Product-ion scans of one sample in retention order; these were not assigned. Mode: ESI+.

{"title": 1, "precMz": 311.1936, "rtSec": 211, "peak_list": [[70.059, 9], [72.076, 21], [84.076, 35], [86.091, 19], [91.049, 5], [110.067, 42], [111.071, 5], [119.043, 6], [120.080, 7], [129.100, 100], [130.107, 5], [132.095, 6], [136.074, 49], [137.077, 6], [138.060, 6], [157.133, 12], [162.101, 11], [166.057, 13], [181.106, 8], [183.148, 4], [184.116, 4], [207.122, 12], [209.099, 10], [210.159, 5], [211.117, 6], [235.117, 32], [256.165, 4], [292.161, 4]]}

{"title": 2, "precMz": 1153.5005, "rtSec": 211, "peak_list": [[185.167, 6], [277.117, 8], [294.141, 11], [345.142, 6], [414.126, 7], [432.136, 28], [543.168, 6], [545.221, 6], [630.199, 9], [644.281, 18], [648.215, 14], [682.272, 7], [731.316, 15], [739.289, 8], [740.294, 6], [758.265, 6], [776.266, 11], [842.355, 11], [860.362, 16], [861.362, 13], [923.352, 5], [941.350, 26], [942.350, 10], [988.417, 21], [989.416, 12], [1135.495, 11], [1136.480, 6], [1153.499, 100]]}

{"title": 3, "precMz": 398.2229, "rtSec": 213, "peak_list": [[84.039, 6], [84.076, 14], [86.091, 100], [110.068, 92], [111.070, 10], [115.083, 6], [120.074, 22], [129.098, 25], [141.103, 6], [143.113, 8], [159.075, 6], [167.088, 20], [173.126, 6], [178.132, 15], [195.085, 14], [223.156, 20], [224.113, 25], [234.098, 15], [251.149, 14], [252.110, 59], [263.150, 7], [278.119, 6], [337.200, 31], [348.166, 6], [365.197, 21], [366.183, 8]]}

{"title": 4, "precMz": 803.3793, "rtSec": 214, "peak_list": [[86.091, 26], [157.094, 26], [167.080, 43], [185.091, 57], [217.081, 45], [224.103, 56], [231.170, 30], [242.113, 71], [245.076, 56], [280.166, 29], [298.175, 37], [311.136, 88], [314.097, 35], [327.203, 30], [329.144, 36], [337.186, 32], [371.122, 49], [396.223, 26], [415.255, 100], [416.261, 27], [424.221, 43], [472.276, 32], [555.205, 61], [573.218, 34], [668.293, 48], [669.294, 30], [686.302, 28], [803.380, 34]]}

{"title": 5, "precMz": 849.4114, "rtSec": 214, "peak_list": [[110.067, 31], [132.098, 3], [185.093, 4], [189.120, 4], [213.086, 10], [217.084, 3], [235.118, 5], [290.173, 8], [314.134, 12], [320.173, 22], [348.168, 58], [349.172, 12], [371.159, 7], [389.165, 4], [445.218, 4], [484.241, 9], [502.252, 55], [503.254, 11], [560.250, 19], [561.251, 4], [621.299, 5], [639.313, 8], [643.283, 4], [661.297, 9], [662.299, 4], [718.321, 4], [831.404, 4], [849.411, 100]]}

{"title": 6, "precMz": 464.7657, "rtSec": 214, "peak_list": [[84.040, 25], [86.092, 100], [101.067, 20], [113.068, 6], [116.068, 7], [120.078, 16], [129.097, 9], [132.098, 35], [136.073, 8], [143.116, 45], [166.084, 13], [187.142, 10], [189.122, 24], [251.103, 7], [253.166, 42], [254.166, 6], [255.110, 9], [270.191, 13], [284.166, 8], [313.235, 16], [324.136, 9], [341.157, 8], [368.193, 17], [369.154, 11], [385.220, 38], [428.260, 8], [437.214, 9], [454.244, 16]]}

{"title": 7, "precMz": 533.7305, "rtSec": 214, "peak_list": [[70.059, 14], [72.076, 18], [84.039, 26], [84.076, 31], [86.090, 37], [102.050, 15], [110.066, 30], [116.068, 20], [120.076, 46], [129.099, 100], [130.061, 83], [132.079, 17], [159.089, 97], [166.085, 15], [169.075, 46], [170.059, 55], [197.069, 19], [213.086, 16], [225.066, 18], [239.081, 19], [240.133, 28], [260.199, 24], [268.140, 29], [269.136, 15], [273.137, 45], [314.096, 19], [378.096, 29], [531.273, 28]]}

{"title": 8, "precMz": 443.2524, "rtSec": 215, "peak_list": [[70.060, 17], [84.077, 11], [86.092, 67], [102.051, 5], [110.069, 23], [120.074, 10], [129.099, 20], [130.064, 4], [132.079, 5], [132.096, 4], [136.073, 8], [167.121, 4], [183.114, 7], [184.074, 4], [186.124, 4], [187.107, 9], [187.141, 8], [188.147, 5], [200.138, 9], [201.124, 14], [202.084, 4], [213.087, 5], [215.139, 100], [216.139, 10], [226.125, 5], [226.156, 9], [229.154, 25], [297.156, 4]]}

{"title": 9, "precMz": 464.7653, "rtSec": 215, "peak_list": [[69.065, 9], [70.061, 9], [84.039, 33], [84.076, 18], [86.091, 100], [87.094, 10], [101.066, 10], [102.050, 8], [110.069, 9], [113.068, 10], [115.085, 10], [120.078, 19], [129.098, 8], [132.099, 42], [143.117, 37], [187.142, 9], [189.121, 15], [253.166, 36], [255.108, 10], [270.192, 15], [299.176, 8], [300.131, 8], [313.233, 13], [368.189, 16], [369.151, 13], [385.218, 30], [437.209, 8], [454.240, 16]]}

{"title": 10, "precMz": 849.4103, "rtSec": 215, "peak_list": [[70.061, 10], [110.068, 52], [159.074, 7], [185.091, 6], [213.083, 15], [231.101, 6], [235.114, 6], [270.106, 7], [290.174, 10], [314.135, 10], [320.175, 23], [348.169, 79], [349.169, 15], [371.157, 13], [484.241, 10], [502.255, 74], [503.258, 10], [560.244, 21], [561.240, 7], [621.305, 9], [633.297, 6], [639.314, 10], [661.302, 14], [718.315, 7], [719.326, 6], [831.411, 9], [832.412, 5], [849.407, 100]]}

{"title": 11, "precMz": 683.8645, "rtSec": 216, "peak_list": [[84.074, 16], [86.092, 12], [129.099, 100], [185.090, 13], [198.123, 13], [209.091, 12], [211.140, 11], [216.133, 17], [240.134, 19], [313.189, 36], [324.125, 13], [345.176, 13], [369.177, 18], [395.199, 19], [424.220, 19], [442.234, 33], [455.224, 12], [465.206, 19], [466.195, 33], [483.221, 43], [484.230, 12], [543.272, 18], [577.320, 10], [580.279, 15], [665.362, 11], [674.372, 37], [675.377, 12], [683.863, 12]]}

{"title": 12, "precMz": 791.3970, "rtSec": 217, "peak_list": [[70.059, 8], [86.091, 12], [110.066, 5], [145.096, 6], [150.056, 6], [157.095, 14], [167.079, 7], [169.096, 5], [173.090, 36], [185.090, 17], [189.086, 7], [233.096, 5], [251.105, 22], [268.127, 12], [286.140, 15], [286.175, 45], [287.182, 4], [302.117, 5], [338.139, 9], [339.170, 5], [357.215, 12], [399.170, 7], [417.180, 8], [435.192, 100], [436.196, 22], [437.191, 7], [506.229, 10], [791.401, 8]]}

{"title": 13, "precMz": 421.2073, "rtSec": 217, "peak_list": [[70.060, 20], [84.076, 35], [86.092, 100], [102.050, 12], [110.068, 8], [120.077, 41], [127.084, 15], [129.099, 71], [130.083, 12], [136.073, 44], [141.100, 10], [147.111, 23], [155.080, 55], [186.123, 23], [187.075, 11], [187.142, 10], [199.179, 30], [215.138, 12], [218.150, 27], [256.130, 17], [257.131, 9], [284.125, 89], [285.125, 15], [300.160, 20], [307.680, 12], [331.235, 13], [369.215, 14], [397.212, 20]]}

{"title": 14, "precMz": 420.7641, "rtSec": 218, "peak_list": [[70.060, 19], [72.075, 11], [84.077, 18], [86.092, 100], [87.095, 7], [102.051, 13], [110.067, 12], [120.077, 10], [127.082, 13], [129.098, 26], [130.082, 16], [143.114, 24], [147.110, 15], [155.079, 45], [171.111, 9], [186.122, 8], [187.069, 17], [188.069, 9], [199.180, 25], [201.124, 7], [218.148, 22], [256.129, 14], [284.124, 79], [285.128, 15], [307.681, 13], [331.234, 11], [369.214, 8], [397.210, 18]]}

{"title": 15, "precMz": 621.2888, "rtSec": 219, "peak_list": [[70.059, 14], [84.039, 15], [84.075, 13], [86.091, 12], [88.034, 11], [102.050, 23], [120.078, 17], [129.099, 60], [133.059, 18], [136.073, 34], [157.060, 11], [181.059, 19], [201.121, 26], [217.081, 100], [218.084, 12], [226.154, 58], [229.119, 16], [237.122, 55], [245.077, 92], [265.119, 16], [286.141, 27], [328.115, 52], [346.125, 33], [355.200, 38], [433.212, 14], [502.269, 13], [537.268, 13], [540.003, 13]]}

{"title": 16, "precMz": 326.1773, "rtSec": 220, "peak_list": [[70.059, 15], [74.055, 36], [84.039, 23], [86.092, 30], [112.082, 21], [113.067, 7], [115.082, 19], [120.079, 14], [126.052, 12], [129.062, 10], [131.115, 8], [141.099, 9], [153.064, 9], [156.111, 10], [158.088, 17], [171.075, 18], [175.116, 25], [184.096, 9], [201.122, 100], [202.127, 8], [229.113, 9], [253.166, 36], [263.143, 21], [271.177, 10], [288.203, 89], [289.205, 17], [305.161, 43], [322.186, 26]]}

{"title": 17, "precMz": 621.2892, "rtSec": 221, "peak_list": [[70.060, 48], [102.049, 30], [120.076, 56], [129.099, 79], [133.057, 24], [136.072, 71], [157.059, 23], [169.095, 18], [181.061, 23], [199.068, 21], [201.123, 38], [213.086, 28], [215.132, 25], [217.079, 95], [226.155, 75], [237.122, 58], [241.081, 19], [245.075, 100], [246.078, 24], [286.142, 23], [328.115, 45], [346.127, 28], [355.199, 65], [356.197, 18], [455.990, 27], [502.263, 18], [540.000, 29], [558.009, 20]]}

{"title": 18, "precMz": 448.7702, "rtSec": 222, "peak_list": [[70.059, 29], [72.075, 22], [84.039, 18], [86.091, 57], [102.051, 14], [112.085, 23], [115.082, 22], [120.076, 21], [129.064, 20], [129.098, 18], [132.098, 15], [173.127, 20], [175.073, 18], [185.163, 15], [201.120, 13], [209.089, 16], [239.147, 16], [240.142, 27], [251.113, 26], [268.142, 49], [327.706, 38], [336.203, 14], [381.230, 25], [392.228, 100], [392.729, 24], [393.230, 15], [417.245, 19], [448.772, 83]]}

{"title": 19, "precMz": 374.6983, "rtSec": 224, "peak_list": [[70.059, 35], [84.039, 24], [84.076, 38], [86.091, 21], [88.035, 26], [97.028, 6], [102.051, 20], [110.069, 6], [120.077, 46], [129.099, 93], [130.061, 14], [130.102, 6], [136.036, 17], [139.048, 10], [154.047, 7], [157.063, 5], [172.059, 10], [181.060, 25], [217.081, 46], [225.126, 6], [226.154, 6], [229.153, 100], [231.115, 5], [254.148, 9], [258.158, 8], [269.094, 9], [311.102, 7], [357.249, 11]]}

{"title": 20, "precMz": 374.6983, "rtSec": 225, "peak_list": [[70.060, 28], [84.039, 22], [84.076, 29], [86.092, 11], [88.034, 21], [98.020, 8], [102.050, 14], [120.078, 53], [121.080, 6], [129.099, 88], [136.034, 6], [139.048, 13], [139.084, 4], [154.048, 9], [157.059, 16], [172.058, 8], [181.060, 17], [186.090, 5], [199.067, 7], [217.080, 29], [229.153, 100], [230.159, 10], [231.113, 5], [254.152, 5], [269.093, 7], [286.160, 5], [311.102, 7], [357.254, 8]]}

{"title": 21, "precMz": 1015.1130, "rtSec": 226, "peak_list": [[86.093, 6], [121.024, 10], [126.053, 5], [129.100, 13], [138.051, 13], [144.063, 8], [167.033, 13], [168.062, 8], [172.056, 5], [179.029, 6], [186.075, 28], [197.043, 16], [204.085, 29], [215.055, 5], [215.140, 22], [226.156, 26], [256.081, 8], [274.093, 100], [275.095, 14], [292.103, 42], [293.113, 5], [366.141, 8], [440.292, 9], [753.410, 8], [819.897, 7], [820.397, 7], [921.432, 7], [921.926, 8]]}

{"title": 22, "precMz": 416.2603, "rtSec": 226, "peak_list": [[70.060, 62], [84.076, 21], [86.092, 84], [110.067, 75], [112.084, 22], [129.099, 72], [155.078, 40], [156.074, 97], [157.106, 32], [183.149, 23], [187.071, 16], [200.138, 19], [225.171, 54], [242.198, 48], [253.166, 22], [256.131, 12], [269.207, 17], [270.193, 66], [271.193, 11], [284.125, 51], [284.170, 12], [300.152, 17], [355.213, 12], [355.283, 100], [356.286, 22], [366.253, 12], [383.279, 73], [384.281, 17]]}

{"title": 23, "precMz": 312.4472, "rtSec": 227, "peak_list": [[70.060, 45], [84.075, 14], [86.092, 72], [102.051, 10], [110.067, 95], [112.082, 28], [127.084, 16], [129.099, 55], [141.063, 12], [155.079, 35], [156.074, 100], [157.080, 8], [157.106, 53], [159.075, 18], [183.147, 23], [187.070, 23], [200.140, 9], [225.169, 34], [231.123, 9], [242.197, 77], [243.198, 9], [256.130, 10], [269.208, 16], [270.192, 54], [271.195, 11], [284.123, 20], [284.172, 12], [300.155, 10]]}

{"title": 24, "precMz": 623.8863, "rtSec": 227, "peak_list": [[70.059, 11], [84.039, 6], [84.076, 6], [86.092, 21], [110.069, 14], [120.077, 13], [129.099, 25], [136.075, 8], [156.074, 55], [157.074, 6], [159.088, 14], [166.084, 7], [182.080, 6], [187.106, 9], [201.124, 11], [219.076, 9], [247.075, 43], [248.073, 7], [253.164, 9], [263.138, 7], [281.153, 10], [346.143, 14], [366.253, 7], [477.990, 11], [540.011, 20], [558.016, 6], [622.030, 100], [623.888, 8]]}

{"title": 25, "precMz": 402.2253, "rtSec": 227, "peak_list": [[70.059, 38], [72.076, 9], [84.039, 10], [86.092, 70], [110.068, 15], [112.083, 11], [113.067, 10], [115.083, 14], [120.077, 21], [128.105, 19], [129.103, 7], [143.116, 9], [173.127, 100], [174.126, 7], [185.104, 21], [195.113, 20], [201.123, 11], [203.100, 21], [212.136, 8], [217.134, 8], [237.133, 26], [254.161, 63], [259.157, 21], [260.152, 8], [287.152, 13], [332.170, 9], [373.235, 14], [384.208, 11]]}

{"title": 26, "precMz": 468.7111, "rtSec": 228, "peak_list": [[84.040, 5], [84.075, 31], [86.092, 19], [104.049, 33], [120.078, 6], [129.099, 65], [130.062, 30], [132.078, 43], [142.062, 8], [143.067, 5], [144.078, 5], [147.110, 6], [159.089, 100], [160.091, 14], [170.058, 70], [171.064, 8], [185.055, 5], [190.066, 15], [202.083, 5], [203.064, 6], [231.059, 11], [240.134, 18], [243.169, 7], [257.091, 5], [260.200, 9], [285.087, 10], [382.103, 5], [400.114, 10]]}

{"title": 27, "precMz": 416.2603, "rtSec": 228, "peak_list": [[70.059, 24], [84.039, 11], [84.076, 16], [86.091, 71], [110.067, 84], [112.082, 22], [129.099, 64], [143.116, 16], [155.078, 25], [156.074, 100], [157.079, 13], [157.105, 29], [183.146, 19], [187.071, 23], [200.137, 14], [215.137, 14], [225.169, 35], [242.197, 45], [253.167, 19], [256.128, 15], [269.206, 20], [270.192, 60], [284.125, 31], [284.176, 13], [355.212, 13], [355.282, 88], [356.289, 23], [383.277, 76]]}

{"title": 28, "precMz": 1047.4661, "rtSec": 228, "peak_list": [[129.098, 34], [159.075, 4], [213.084, 7], [226.116, 10], [243.135, 7], [244.130, 7], [344.126, 14], [355.164, 9], [387.171, 6], [415.165, 20], [463.232, 4], [470.224, 7], [544.214, 8], [562.214, 5], [567.236, 5], [572.306, 5], [585.258, 13], [586.261, 4], [675.295, 31], [676.302, 10], [716.291, 7], [759.330, 4], [769.314, 4], [787.332, 9], [789.322, 4], [803.395, 5], [916.365, 9], [1047.464, 100]]}

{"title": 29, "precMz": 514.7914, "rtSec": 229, "peak_list": [[70.060, 14], [72.075, 11], [86.092, 100], [87.096, 10], [102.050, 36], [110.069, 9], [112.083, 13], [120.078, 24], [129.098, 10], [159.094, 10], [159.108, 11], [169.095, 8], [185.162, 8], [186.122, 33], [201.124, 12], [213.160, 8], [214.119, 24], [215.139, 43], [226.079, 13], [243.134, 22], [244.092, 30], [245.099, 8], [253.168, 8], [272.131, 8], [327.204, 8], [357.176, 8], [443.227, 13], [460.252, 10]]}

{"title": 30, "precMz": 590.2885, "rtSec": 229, "peak_list": [[70.060, 12], [86.092, 15], [102.050, 12], [110.067, 9], [119.046, 9], [120.077, 7], [136.072, 100], [137.075, 9], [165.052, 22], [173.127, 8], [182.079, 51], [183.145, 14], [193.096, 11], [195.087, 8], [201.122, 7], [211.144, 7], [235.107, 9], [239.111, 69], [265.121, 7], [296.137, 8], [322.151, 36], [323.155, 10], [340.161, 41], [341.163, 9], [348.168, 9], [421.219, 23], [439.230, 20], [440.235, 7]]}

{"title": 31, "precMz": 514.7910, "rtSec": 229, "peak_list": [[70.060, 15], [72.075, 12], [86.091, 100], [102.051, 21], [110.069, 17], [115.084, 10], [120.076, 31], [129.062, 9], [129.098, 11], [141.099, 8], [157.096, 9], [159.076, 7], [159.108, 12], [173.126, 7], [186.122, 17], [187.107, 16], [187.142, 13], [201.123, 13], [214.118, 21], [215.138, 50], [219.135, 7], [229.156, 7], [243.134, 21], [244.088, 9], [286.150, 8], [368.192, 14], [443.231, 13], [460.254, 10]]}

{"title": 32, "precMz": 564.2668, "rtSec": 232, "peak_list": [[70.061, 26], [84.039, 13], [84.076, 16], [86.092, 13], [102.049, 23], [110.069, 13], [120.078, 25], [129.098, 80], [136.073, 45], [167.081, 14], [172.059, 15], [181.060, 24], [199.068, 19], [217.081, 100], [218.085, 13], [226.153, 78], [237.123, 40], [240.134, 16], [245.075, 61], [246.078, 12], [265.117, 17], [277.123, 17], [309.130, 17], [328.115, 39], [355.194, 21], [423.224, 24], [520.276, 55], [521.284, 19]]}

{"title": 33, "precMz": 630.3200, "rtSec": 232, "peak_list": [[70.059, 11], [72.075, 8], [84.076, 7], [86.091, 11], [101.066, 7], [102.051, 9], [115.082, 7], [127.086, 8], [129.097, 18], [136.072, 100], [137.075, 7], [155.077, 7], [187.107, 7], [207.113, 6], [217.079, 9], [226.120, 5], [231.064, 6], [237.125, 5], [240.133, 11], [245.078, 5], [254.056, 6], [265.119, 15], [281.147, 7], [283.140, 9], [288.082, 7], [293.112, 7], [355.198, 5], [421.210, 9]]}

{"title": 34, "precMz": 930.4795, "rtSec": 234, "peak_list": [[70.060, 6], [86.093, 6], [129.101, 6], [187.102, 5], [199.106, 11], [203.063, 6], [227.102, 27], [229.116, 10], [288.124, 5], [298.140, 14], [302.141, 10], [306.133, 7], [314.136, 8], [316.153, 19], [343.202, 5], [369.219, 9], [385.168, 14], [387.226, 10], [397.209, 20], [403.183, 100], [404.185, 14], [415.219, 37], [416.219, 10], [428.227, 6], [500.303, 8], [516.268, 16], [528.298, 11], [930.470, 5]]}

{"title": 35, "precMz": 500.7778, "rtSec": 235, "peak_list": [[70.059, 20], [84.075, 17], [86.091, 32], [113.066, 15], [118.085, 9], [120.076, 12], [129.100, 40], [157.099, 11], [159.089, 100], [160.091, 7], [167.079, 10], [170.057, 17], [173.126, 81], [174.126, 7], [185.089, 9], [197.127, 14], [201.122, 18], [215.137, 90], [229.157, 7], [254.111, 14], [258.145, 8], [272.123, 12], [284.132, 8], [298.157, 24], [315.184, 9], [428.213, 9], [486.259, 13], [487.259, 8]]}

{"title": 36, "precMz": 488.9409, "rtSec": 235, "peak_list": [[70.062, 14], [84.076, 14], [86.091, 100], [102.050, 10], [110.066, 12], [118.082, 7], [120.078, 11], [129.098, 15], [130.064, 11], [130.082, 21], [136.072, 89], [143.113, 9], [145.058, 15], [145.093, 7], [147.109, 23], [187.142, 7], [199.178, 7], [201.120, 10], [229.115, 8], [229.150, 13], [230.153, 9], [241.126, 12], [249.159, 14], [258.142, 7], [263.135, 8], [265.117, 10], [293.114, 13], [393.179, 16]]}

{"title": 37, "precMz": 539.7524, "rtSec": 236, "peak_list": [[70.059, 35], [84.039, 50], [84.077, 16], [86.092, 80], [101.066, 22], [102.051, 20], [110.067, 46], [120.076, 55], [129.100, 18], [136.073, 71], [146.055, 26], [159.090, 36], [170.056, 13], [187.142, 29], [188.069, 100], [201.122, 16], [205.093, 16], [212.100, 14], [215.137, 28], [226.118, 19], [235.118, 76], [236.121, 16], [243.138, 15], [345.167, 53], [346.167, 16], [355.167, 25], [363.177, 14], [492.221, 23]]}

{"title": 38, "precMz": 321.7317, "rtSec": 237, "peak_list": [[72.075, 13], [84.076, 9], [86.091, 100], [87.095, 8], [110.068, 8], [129.099, 23], [130.083, 40], [131.083, 4], [132.100, 5], [143.115, 51], [144.113, 3], [147.109, 37], [148.113, 6], [152.081, 4], [166.058, 4], [171.111, 4], [178.132, 4], [185.164, 14], [197.100, 3], [199.179, 26], [213.158, 5], [225.096, 14], [227.173, 13], [228.176, 4], [246.181, 17], [247.184, 4], [263.123, 3]]}

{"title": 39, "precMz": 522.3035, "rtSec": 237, "peak_list": [[70.061, 17], [72.075, 9], [84.040, 13], [84.075, 12], [86.091, 100], [87.094, 9], [101.069, 10], [102.052, 10], [110.068, 12], [120.077, 23], [129.099, 61], [143.117, 7], [186.122, 39], [197.113, 7], [199.179, 22], [200.140, 7], [201.120, 8], [215.138, 15], [217.083, 9], [227.172, 14], [229.118, 8], [241.084, 7], [243.132, 7], [297.155, 12], [315.168, 14], [325.153, 7], [397.182, 9], [444.208, 24]]}

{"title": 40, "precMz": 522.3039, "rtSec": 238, "peak_list": [[70.059, 21], [72.075, 9], [84.076, 26], [86.092, 100], [87.095, 10], [102.052, 12], [110.069, 18], [120.078, 28], [129.100, 78], [136.071, 14], [141.100, 9], [156.073, 8], [183.110, 8], [186.081, 8], [186.121, 29], [197.126, 11], [199.179, 21], [201.122, 33], [215.137, 17], [227.175, 15], [229.116, 9], [241.084, 9], [243.131, 17], [258.147, 8], [297.157, 9], [315.171, 13], [426.201, 9], [444.208, 13]]}

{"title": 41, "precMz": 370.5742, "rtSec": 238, "peak_list": [[70.060, 27], [84.076, 17], [86.092, 82], [102.051, 10], [112.084, 25], [127.083, 17], [129.099, 45], [130.084, 15], [147.109, 14], [155.080, 44], [157.107, 39], [159.073, 15], [183.146, 23], [186.123, 15], [187.070, 21], [211.142, 8], [218.149, 21], [225.169, 36], [242.198, 60], [253.166, 14], [256.128, 19], [269.208, 13], [270.192, 56], [284.125, 52], [285.128, 12], [300.156, 12], [355.283, 100], [356.285, 14]]}

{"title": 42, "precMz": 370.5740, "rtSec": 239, "peak_list": [[70.060, 50], [84.076, 19], [86.092, 95], [102.051, 12], [112.083, 34], [127.083, 19], [129.100, 29], [130.083, 22], [147.111, 22], [155.079, 67], [157.106, 50], [159.074, 16], [183.148, 23], [187.069, 20], [215.140, 10], [218.149, 26], [225.170, 49], [242.197, 65], [253.165, 11], [256.128, 14], [269.209, 18], [270.194, 64], [271.194, 11], [284.124, 55], [300.155, 13], [338.256, 10], [355.282, 100], [356.287, 18]]}

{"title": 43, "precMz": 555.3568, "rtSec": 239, "peak_list": [[70.060, 25], [84.040, 18], [84.076, 42], [86.092, 94], [102.052, 32], [116.065, 16], [129.099, 75], [130.083, 69], [147.110, 100], [155.080, 29], [201.122, 26], [211.143, 16], [218.150, 69], [225.169, 52], [253.165, 30], [256.128, 18], [284.125, 63], [297.156, 47], [325.150, 17], [355.285, 24], [366.255, 27], [383.279, 43], [468.367, 64], [469.369, 21], [479.332, 19], [496.362, 84], [497.363, 19], [555.357, 93]]}

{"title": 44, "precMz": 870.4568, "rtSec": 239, "peak_list": [[186.085, 12], [213.087, 25], [215.137, 7], [243.135, 10], [269.124, 8], [270.106, 22], [285.158, 7], [287.136, 37], [301.111, 12], [370.173, 17], [380.156, 14], [398.168, 100], [399.169, 23], [469.242, 17], [480.211, 13], [497.236, 42], [498.240, 14], [512.245, 7], [610.321, 10], [611.308, 14], [622.284, 9], [628.329, 93], [629.336, 25], [640.292, 19], [641.294, 6], [739.365, 21], [740.363, 9], [870.456, 13]]}

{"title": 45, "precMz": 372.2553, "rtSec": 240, "peak_list": [[70.060, 33], [84.076, 18], [86.092, 74], [102.053, 11], [112.082, 18], [116.066, 14], [120.076, 11], [127.083, 20], [129.101, 24], [130.083, 13], [147.110, 30], [155.079, 56], [157.106, 51], [159.073, 13], [183.148, 18], [187.072, 13], [218.149, 26], [225.171, 46], [242.196, 70], [243.200, 11], [253.166, 11], [256.129, 21], [269.208, 20], [270.193, 53], [284.123, 53], [285.127, 12], [355.283, 100], [356.283, 20]]}

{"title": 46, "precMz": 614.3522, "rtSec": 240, "peak_list": [[84.041, 11], [86.093, 16], [101.068, 41], [129.099, 17], [136.073, 9], [155.076, 9], [157.131, 43], [171.111, 11], [172.107, 22], [182.090, 10], [185.128, 29], [197.127, 11], [200.102, 43], [229.153, 11], [242.149, 23], [243.125, 9], [299.171, 18], [313.189, 100], [314.190, 11], [341.183, 28], [356.234, 11], [367.232, 8], [370.214, 19], [384.222, 37], [385.223, 10], [412.253, 9], [455.304, 7], [614.349, 9]]}

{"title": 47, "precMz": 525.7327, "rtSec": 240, "peak_list": [[84.076, 47], [86.092, 12], [87.051, 12], [104.049, 36], [129.099, 100], [130.061, 56], [130.102, 9], [132.078, 10], [142.059, 12], [159.090, 67], [160.092, 12], [169.074, 32], [170.058, 23], [197.071, 12], [199.085, 23], [225.062, 12], [231.060, 15], [239.081, 18], [240.134, 41], [243.171, 12], [256.108, 25], [260.196, 25], [273.134, 30], [274.134, 11], [284.103, 9], [301.129, 9], [312.099, 11], [497.127, 10]]}

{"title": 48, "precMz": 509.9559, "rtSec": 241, "peak_list": [[84.040, 12], [84.076, 53], [86.091, 40], [87.051, 7], [87.095, 11], [102.051, 25], [110.066, 9], [120.078, 17], [129.099, 100], [136.075, 8], [141.100, 9], [157.105, 8], [186.121, 29], [201.123, 10], [215.137, 12], [226.119, 25], [227.116, 8], [243.145, 10], [254.124, 8], [271.153, 12], [303.214, 8], [314.191, 12], [356.229, 8], [369.151, 10], [386.178, 54], [470.195, 8], [487.227, 18], [498.192, 10]]}

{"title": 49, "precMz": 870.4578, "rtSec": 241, "peak_list": [[186.084, 12], [213.085, 26], [215.135, 11], [231.167, 7], [240.134, 7], [243.132, 7], [270.108, 15], [285.155, 8], [287.135, 18], [301.118, 7], [370.171, 20], [380.153, 7], [398.167, 100], [399.167, 21], [400.184, 7], [469.240, 16], [497.237, 32], [511.254, 10], [512.241, 7], [527.211, 6], [622.282, 6], [628.330, 76], [629.335, 19], [630.340, 7], [640.288, 13], [739.359, 16], [740.370, 8], [870.463, 13]]}

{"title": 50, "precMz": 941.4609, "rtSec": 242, "peak_list": [[136.072, 13], [173.127, 11], [182.080, 8], [183.147, 65], [184.150, 9], [201.121, 16], [211.143, 93], [212.149, 12], [239.105, 7], [265.118, 15], [293.112, 45], [298.174, 19], [350.132, 23], [374.208, 62], [375.211, 17], [411.259, 7], [475.257, 15], [503.251, 51], [504.253, 15], [531.209, 30], [532.211, 12], [556.307, 9], [560.269, 8], [604.306, 7], [741.345, 100], [742.348, 46], [743.351, 9], [941.457, 9]]}

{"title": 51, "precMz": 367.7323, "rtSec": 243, "peak_list": [[70.060, 7], [83.056, 5], [86.091, 64], [110.067, 56], [120.081, 8], [130.063, 5], [138.065, 8], [157.130, 34], [162.100, 11], [166.059, 27], [181.109, 17], [185.128, 7], [207.123, 30], [209.098, 19], [219.084, 8], [235.119, 100], [236.122, 13], [276.184, 5], [284.128, 7], [306.158, 27], [307.157, 8]]}

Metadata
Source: Homo sapiens
Mass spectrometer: maXis
Material: sputum
Extract: ethyl acetate and methanol
Method: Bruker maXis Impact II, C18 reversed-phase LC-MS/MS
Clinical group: cystic fibrosis
Data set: Longitudinal CF Sputum Samples
